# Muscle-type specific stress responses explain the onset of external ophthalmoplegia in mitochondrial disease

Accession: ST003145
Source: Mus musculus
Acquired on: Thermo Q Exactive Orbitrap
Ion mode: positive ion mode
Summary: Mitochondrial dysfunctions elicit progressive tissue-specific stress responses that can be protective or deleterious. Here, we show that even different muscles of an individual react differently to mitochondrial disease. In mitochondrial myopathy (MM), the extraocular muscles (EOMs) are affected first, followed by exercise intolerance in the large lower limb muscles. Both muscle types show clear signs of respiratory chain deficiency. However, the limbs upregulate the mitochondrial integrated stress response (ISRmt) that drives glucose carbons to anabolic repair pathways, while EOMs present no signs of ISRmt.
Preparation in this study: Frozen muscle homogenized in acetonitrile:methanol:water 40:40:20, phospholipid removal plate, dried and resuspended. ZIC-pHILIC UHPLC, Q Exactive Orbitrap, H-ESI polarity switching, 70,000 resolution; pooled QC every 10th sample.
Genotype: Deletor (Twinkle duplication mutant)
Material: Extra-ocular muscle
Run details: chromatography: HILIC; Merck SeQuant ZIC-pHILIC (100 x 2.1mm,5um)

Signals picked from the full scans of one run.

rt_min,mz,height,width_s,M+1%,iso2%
2.17,310.246,6.7e5,17,-,-
2.17,366.373,6.1e5,15,-,-
2.17,510.318,5.7e5,15,-,-
2.17,319.300,4.7e5,13,-,-
2.17,424.363,4.5e5,9,-,-
2.17,414.321,4.3e5,14,-,-
2.17,680.312,4.2e5,9,-,-
2.17,468.389,4.0e5,16,-,-
2.17,735.397,3.7e5,15,-,-
2.17,442.316,3.2e5,12,-,-
2.17,381.299,2.7e5,7,-,-
2.19,450.379,1.9e6,19,42,-
2.19,381.202,1.3e6,12,-,-
2.19,341.305,1.2e6,23,-,-
2.19,323.258,1.2e6,16,-,-
2.19,282.251,1.2e6,19,-,-
2.19,302.269,1.0e6,30,-,-
2.19,422.347,1.0e6,15,-,-
2.19,331.248,7.4e5,28,-,-
2.19,325.274,6.7e5,23,-,-
2.19,363.252,6.5e5,21,-,-
2.19,309.279,6.2e5,22,-,-
2.19,482.324,5.7e5,19,-,-
2.19,380.183,4.8e5,6,-,-
2.19,596.291,4.6e5,9,-,-
2.19,372.311,4.5e5,14,-,-
2.19,353.268,4.0e5,12,-,-
2.19,351.289,3.8e5,16,-,-
2.19,549.330,3.8e5,12,-,-
2.19,433.352,3.6e5,9,-,-
2.19,378.264,3.6e5,12,-,-
2.19,512.416,3.5e5,6,-,-
2.19,386.290,3.5e5,10,-,-
2.19,418.316,3.5e5,13,-,-
2.19,425.290,3.0e5,8,-,-
2.21,315.253,1.9e6,14,-,-
2.21,263.237,1.8e6,21,-,-
2.21,355.368,1.7e6,23,-,-
2.21,309.206,1.4e6,19,-,-
2.21,299.222,1.4e6,17,-,-
2.21,328.284,1.4e6,19,-,-
2.21,460.254,1.4e6,15,28,-
2.21,316.248,1.3e6,15,-,-
2.21,332.279,1.3e6,12,-,-
2.21,344.243,1.2e6,14,-,-
2.21,325.139,9.6e5,17,-,-
2.21,394.353,8.8e5,14,-,-
2.21,385.273,8.8e5,16,-,-
2.21,257.211,8.7e5,21,-,-
2.21,534.254,7.8e5,15,-,-
2.21,388.306,7.3e5,15,-,-
2.21,265.253,7.2e5,27,-,-
2.21,347.279,7.2e5,19,-,-
2.21,372.274,7.2e5,17,-,-
2.21,246.152,6.8e5,10,-,-
2.21,415.341,6.4e5,10,-,-
2.21,339.208,6.1e5,20,-,-
2.21,326.241,6.1e5,10,-,-
2.21,327.216,5.8e5,22,-,-
2.21,301.238,5.7e5,15,-,-
2.21,526.313,5.6e5,16,-,-
2.21,429.321,5.3e5,17,-,-
2.21,427.305,5.2e5,22,-,-
2.21,303.216,4.6e5,8,-,-
2.21,286.274,4.5e5,12,-,-
2.21,307.263,4.3e5,15,-,-
2.21,647.644,3.8e5,6,-,-
2.21,254.220,3.8e5,9,-,-
2.21,286.246,3.6e5,9,-,-
2.21,57.069,3.6e5,10,-,-
2.21,337.310,3.4e5,14,-,-
2.21,357.264,3.3e5,14,-,-
2.21,57.070,3.2e5,16,-,-
2.21,411.310,3.2e5,12,-,-
2.21,408.332,3.1e5,9,-,-
2.21,95.085,2.9e5,8,-,-
2.21,310.178,2.8e5,10,-,-
2.21,55.054,2.7e5,7,-,-
2.23,311.221,1.9e6,19,19,-
2.23,283.263,1.9e6,22,21,-
2.23,357.300,1.8e6,17,-,-
2.23,462.342,1.8e6,16,25,-
2.23,277.216,1.7e6,19,21,-
2.23,317.269,1.6e6,12,-,-
2.23,295.263,1.4e6,20,-,-
2.23,420.332,1.3e6,17,31,-
2.23,255.232,1.2e6,22,-,-
2.23,358.259,1.2e6,19,30,-
2.23,446.347,1.1e6,14,-,-
2.23,360.274,1.1e6,20,-,-
2.23,408.279,1.1e6,21,-,-
2.23,308.222,8.6e5,16,-,-
2.23,360.309,7.9e5,19,-,-
2.23,291.195,7.4e5,24,-,-
2.23,318.228,6.3e5,24,-,-
2.23,275.200,5.9e5,21,-,-
2.23,334.295,5.9e5,13,-,-
2.23,446.238,5.8e5,10,-,-
2.23,374.254,5.8e5,20,-,-
2.23,437.265,5.6e5,12,-,-
2.23,402.321,5.5e5,15,-,-
2.23,460.327,5.5e5,15,-,-
2.23,320.222,5.5e5,21,-,-
2.23,235.206,5.4e5,17,-,-
2.23,370.331,5.2e5,17,-,-
2.23,329.232,5.2e5,13,-,-
2.23,332.243,5.0e5,20,-,-
2.23,325.201,4.8e5,10,-,-
2.23,308.295,4.8e5,20,-,-
2.23,380.337,4.7e5,14,-,-
2.23,366.204,4.5e5,9,-,-
2.23,350.232,4.3e5,9,-,-
2.23,388.269,3.5e5,17,-,-
2.23,249.221,3.3e5,10,-,-
2.23,351.253,2.8e5,8,-,-
2.25,375.310,1.7e6,16,-,-
2.25,271.190,1.5e6,15,-,-
2.25,253.180,1.4e6,21,-,-
2.25,338.217,1.2e6,16,-,-
2.25,354.337,1.2e6,21,32,-
2.25,280.104,1.1e6,16,-,-
2.25,281.211,1.0e6,22,-,-
2.25,328.248,1.0e6,16,-,-
2.25,362.281,9.0e5,22,-,-
2.25,243.195,9.0e5,23,-,-
2.25,269.247,7.7e5,24,-,-
2.25,297.206,7.6e5,20,-,-
2.25,336.311,7.3e5,15,-,-
2.25,265.216,7.1e5,26,-,-
2.25,392.337,7.1e5,19,-,-
2.25,337.237,6.8e5,17,-,-
2.25,404.228,6.4e5,14,-,-
2.25,336.217,6.2e5,19,-,-
2.25,339.253,6.1e5,19,-,-
2.25,295.190,6.0e5,16,-,-
2.25,423.274,6.0e5,10,-,-
2.25,344.222,5.7e5,16,-,-
2.25,340.248,5.7e5,12,-,-
2.25,374.289,5.7e5,21,-,-
2.25,376.269,5.5e5,17,-,-
2.25,304.248,5.4e5,16,-,-
2.25,307.190,5.3e5,17,-,-
2.25,293.247,5.0e5,21,-,-
2.25,458.311,4.9e5,15,-,-
2.25,387.310,4.8e5,9,-,-
2.25,311.185,4.2e5,10,-,-
2.25,524.298,4.1e5,14,-,-
2.25,368.316,3.6e5,12,-,-
2.25,311.305,3.5e5,13,-,-
2.25,324.290,3.5e5,14,-,-
2.25,321.315,3.4e5,22,-,-
2.25,315.204,3.4e5,19,-,-
2.27,345.263,1.9e6,17,-,-
2.27,368.264,1.7e6,14,-,-
2.27,362.291,1.7e6,17,-,-
2.27,283.227,1.6e6,17,-,-
2.27,272.186,1.6e6,14,-,-
2.27,293.211,1.5e6,20,-,-
2.27,273.170,1.4e6,19,-,-
2.27,300.700,9.7e5,34,63,-
2.27,251.200,8.8e5,24,-,-
2.27,346.258,8.4e5,30,-,-
2.27,341.232,8.0e5,21,-,-
2.27,350.326,7.7e5,20,-,-
2.27,342.264,7.4e5,20,-,-
2.27,300.290,7.3e5,21,-,-
2.27,305.211,7.2e5,17,-,-
2.27,321.206,7.1e5,26,-,-
2.27,370.258,6.8e5,16,-,-
2.27,306.243,5.8e5,26,-,-
2.27,321.242,5.5e5,26,-,-
2.27,273.206,5.4e5,17,-,-
2.27,300.253,5.3e5,17,-,-
2.27,354.227,4.8e5,12,-,-
2.27,336.247,4.8e5,17,-,-
2.27,362.253,4.7e5,20,-,-
2.27,330.272,4.3e5,19,-,-
2.27,267.268,4.1e5,15,-,-
2.27,342.227,4.0e5,6,-,-
2.27,370.295,3.6e5,12,-,-
2.27,344.206,3.2e5,10,-,-
2.29,255.195,1.9e6,19,-,-
2.29,362.181,1.9e6,17,-,-
2.29,354.248,1.8e6,16,24,-
2.29,257.175,1.7e6,17,-,-
2.29,255.159,1.6e6,21,-,-
2.29,334.251,1.5e6,23,-,-
2.29,239.164,1.4e6,19,-,-
2.29,219.174,1.2e6,37,-,-
2.29,272.222,1.1e6,16,-,-
2.29,296.258,1.1e6,20,-,-
2.29,286.238,1.0e6,17,-,-
2.29,424.218,1.0e6,14,-,-
2.29,320.207,9.8e5,24,-,-
2.29,288.217,8.9e5,24,-,-
2.29,343.248,8.8e5,21,-,-
2.29,331.204,8.3e5,13,-,-
2.29,339.217,8.3e5,17,-,-
2.29,287.109,8.3e5,17,-,-
2.29,287.222,7.9e5,19,-,-
2.29,298.274,7.5e5,17,-,-
2.29,276.217,6.3e5,22,-,-
2.29,279.195,6.2e5,19,-,-
2.29,396.259,5.7e5,15,-,-
2.29,412.291,5.6e5,13,-,-
2.29,327.008,5.6e5,29,-,-
2.29,442.338,5.6e5,10,-,-
2.29,403.305,5.6e5,12,-,-
2.29,337.201,5.4e5,19,-,-
2.29,338.290,5.3e5,9,-,-
2.29,308.280,5.3e5,14,-,-
2.29,283.282,5.2e5,27,-,-
2.29,498.319,4.9e5,15,-,-
2.29,263.201,4.8e5,14,-,-
2.29,265.180,4.8e5,22,-,-
2.29,371.279,4.6e5,13,-,-
2.29,324.202,4.5e5,17,-,-
2.29,342.300,4.1e5,14,-,-
2.29,291.232,4.1e5,10,-,-
2.29,420.275,4.0e5,14,-,-
2.29,376.233,4.0e5,19,-,-
2.29,364.279,3.8e5,10,-,-
2.29,313.201,3.7e5,8,-,-
2.29,308.207,3.5e5,15,-,-
2.29,382.244,3.2e5,12,-,-
2.30,249.185,6.1e5,26,-,-
2.30,445.316,5.4e5,20,-,-
2.30,334.310,5.0e5,15,-,-
2.30,294.264,4.2e5,9,-,-
2.30,350.305,3.7e5,14,-,-
2.30,361.258,3.4e5,10,-,-
2.32,259.154,1.5e6,22,-,-
2.32,283.190,9.1e5,24,-,-
2.32,300.217,7.6e5,21,-,-
2.32,267.232,6.6e5,23,-,-
2.32,279.159,5.7e5,16,-,-
2.32,285.169,5.1e5,16,-,-
2.32,173.133,3.7e5,12,-,-
2.34,293.197,2.0e6,14,-,-
2.34,278.248,1.1e6,22,-,-
2.34,227.200,1.1e6,24,-,-
2.34,306.191,1.0e6,22,-,-
2.34,241.216,1.0e6,20,-,-
2.34,225.185,8.9e5,23,-,-
2.34,269.175,8.4e5,23,-,-
2.34,163.112,6.8e5,34,-,-
2.34,251.164,6.6e5,23,-,-
2.34,286.201,6.6e5,26,-,-
2.34,306.206,6.0e5,28,-,-
2.34,272.079,5.4e5,14,-,-
2.34,221.153,5.3e5,26,-,-
2.34,338.232,4.8e5,22,-,-
2.34,250.165,4.8e5,30,-,-
2.34,443.300,4.5e5,12,-,-
2.34,314.232,4.5e5,12,-,-
2.34,287.185,4.1e5,17,-,-
2.36,280.263,1.9e6,24,21,-
2.36,360.238,1.9e6,19,-,-
2.36,348.202,1.7e6,20,-,-
2.36,384.295,1.7e6,15,-,-
2.36,272.258,1.6e6,26,-,-
2.36,480.308,1.5e6,19,23,-
2.36,233.138,1.3e6,19,-,-
2.36,555.364,1.3e6,19,35,-
2.36,258.170,1.3e6,15,-,-
2.36,258.206,1.2e6,21,-,-
2.36,215.164,1.0e6,23,-,-
2.36,345.154,8.2e5,13,-,-
2.36,229.180,8.1e5,29,-,-
2.36,281.174,7.7e5,19,-,-
2.36,207.138,7.5e5,23,-,-
2.36,239.201,7.2e5,22,-,-
2.36,301.248,7.1e5,21,-,-
2.36,237.148,6.9e5,23,-,-
2.36,149.023,6.8e5,35,-,-
2.36,334.186,6.3e5,28,-,-
2.36,331.175,6.0e5,19,-,-
2.36,175.147,5.9e5,31,-,-
2.36,290.233,5.7e5,27,-,-
2.36,362.217,5.6e5,16,-,-
2.36,259.190,5.4e5,28,-,-
2.36,404.264,5.3e5,20,-,-
2.36,390.249,5.2e5,26,-,-
2.36,463.326,4.9e5,14,-,-
2.36,289.237,4.7e5,10,-,-
2.36,177.127,4.7e5,21,-,-
2.36,299.185,4.4e5,13,-,-
2.36,353.233,4.4e5,17,-,-
2.36,177.055,3.9e5,21,-,-
2.36,278.160,3.9e5,5,-,-
2.36,256.227,3.8e5,13,-,-
2.36,242.183,3.6e5,9,-,-
2.36,235.133,3.4e5,7,-,-
2.38,318.191,1.8e6,21,-,-
2.38,197.154,1.2e6,20,-,-
2.38,223.169,1.2e6,23,-,-
2.38,247.154,1.1e6,20,-,-
2.38,230.211,1.1e6,20,-,-
2.38,258.243,1.0e6,16,-,-
2.38,252.181,1.0e6,15,-,-
2.38,288.181,9.2e5,20,-,-
2.38,262.165,8.9e5,34,-,-
2.38,249.170,8.4e5,14,-,-
2.38,271.154,7.7e5,21,-,-
2.38,277.164,7.7e5,14,-,-
2.38,280.175,7.4e5,21,-,-
2.38,149.096,7.3e5,30,-,-
2.38,253.143,6.9e5,26,-,-
2.38,294.243,6.1e5,23,-,-
2.38,480.353,6.1e5,22,-,-
2.38,329.005,5.1e5,30,-,-
2.38,266.196,4.9e5,7,-,-
2.38,418.280,4.8e5,14,-,-
2.38,357.215,4.7e5,21,-,-
2.38,343.133,4.7e5,26,-,-
2.38,296.186,4.7e5,14,-,-
2.38,191.107,4.5e5,21,-,-
2.38,334.223,4.5e5,15,-,-
2.38,652.411,4.2e5,9,-,-
2.38,335.222,3.9e5,17,-,-
2.40,209.154,1.7e6,29,-,-
2.40,244.154,9.9e5,24,-,-
2.40,304.212,8.8e5,27,-,-
2.40,231.159,8.3e5,23,-,-
2.40,213.185,8.2e5,26,-,-
2.40,294.191,7.6e5,17,-,-
2.40,223.133,7.1e5,26,-,-
2.40,340.233,6.8e5,15,-,-
2.40,245.175,5.4e5,28,-,-
2.40,221.117,4.8e5,16,-,-
2.40,320.170,4.3e5,10,-,-
2.40,423.274,4.1e5,13,-,-
2.40,339.193,4.1e5,9,-,-
2.40,161.132,3.8e5,14,-,-
2.42,238.165,1.6e6,15,-,-
2.42,201.149,1.3e6,22,-,-
2.42,252.159,1.2e6,20,-,-
2.42,304.175,1.0e6,20,-,-
2.42,229.107,7.8e5,33,-,-
2.42,234.170,7.7e5,21,-,-
2.42,222.149,7.3e5,16,-,-
2.42,282.191,7.1e5,17,-,-
2.42,350.217,5.9e5,19,-,-
2.42,332.207,5.8e5,23,-,-
2.42,295.212,4.5e5,8,-,-
2.42,263.149,4.2e5,9,-,-
2.42,261.170,3.8e5,14,-,-
2.42,283.154,3.7e5,13,-,-
2.42,127.075,3.2e5,8,-,-
2.44,202.180,2.0e6,24,-,-
2.44,249.148,1.9e6,17,-,-
2.44,366.212,1.7e6,15,-,-
2.44,183.138,1.5e6,17,-,-
2.44,230.139,1.4e6,17,-,-
2.44,526.293,1.1e6,19,-,-
2.44,101.060,1.1e6,22,-,-
2.44,508.239,9.5e5,12,-,-
2.44,267.159,9.0e5,24,-,-
2.44,245.138,9.0e5,33,-,-
2.44,265.196,8.7e5,22,-,-
2.44,288.289,7.3e5,28,-,-
2.44,217.143,7.1e5,33,-,-
2.44,332.170,6.6e5,13,-,-
2.44,330.227,6.3e5,29,-,-
2.44,608.385,6.0e5,16,-,-
2.44,362.759,5.9e5,16,-,-
2.44,236.164,4.9e5,26,-,-
2.44,224.186,4.5e5,6,-,-
2.44,131.086,4.3e5,24,-,-
2.44,306.155,4.1e5,13,-,-
2.44,223.096,4.0e5,23,-,-
2.46,153.091,1.4e6,30,-,-
2.46,192.115,1.2e6,20,-,-
2.46,214.180,1.0e6,20,-,-
2.46,237.185,9.7e5,28,-,-
2.46,209.117,8.8e5,24,-,-
2.46,564.359,8.7e5,16,-,-
2.46,290.160,8.4e5,19,-,-
2.46,349.186,8.1e5,14,-,-
2.46,193.122,7.0e5,29,-,-
2.46,204.159,6.0e5,24,-,-
2.46,520.275,5.5e5,12,-,-
2.46,210.126,5.5e5,16,-,-
2.46,257.138,5.3e5,26,-,-
2.46,217.163,5.2e5,21,-,-
2.46,147.117,5.0e5,30,-,-
2.46,200.201,4.9e5,19,-,-
2.46,342.140,4.6e5,8,-,-
2.46,191.143,4.4e5,19,-,-
2.48,187.133,1.8e6,17,-,-
2.48,248.149,1.5e6,20,-,-
2.48,268.212,1.3e6,16,-,-
2.48,520.333,1.3e6,13,28,-
2.48,239.128,1.0e6,26,-,-
2.48,207.159,9.1e5,13,-,-
2.48,199.169,7.6e5,30,-,-
2.48,284.170,7.1e5,14,-,-
2.48,135.080,6.8e5,30,-,-
2.48,219.123,5.8e5,30,-,-
2.48,352.196,5.7e5,26,-,-
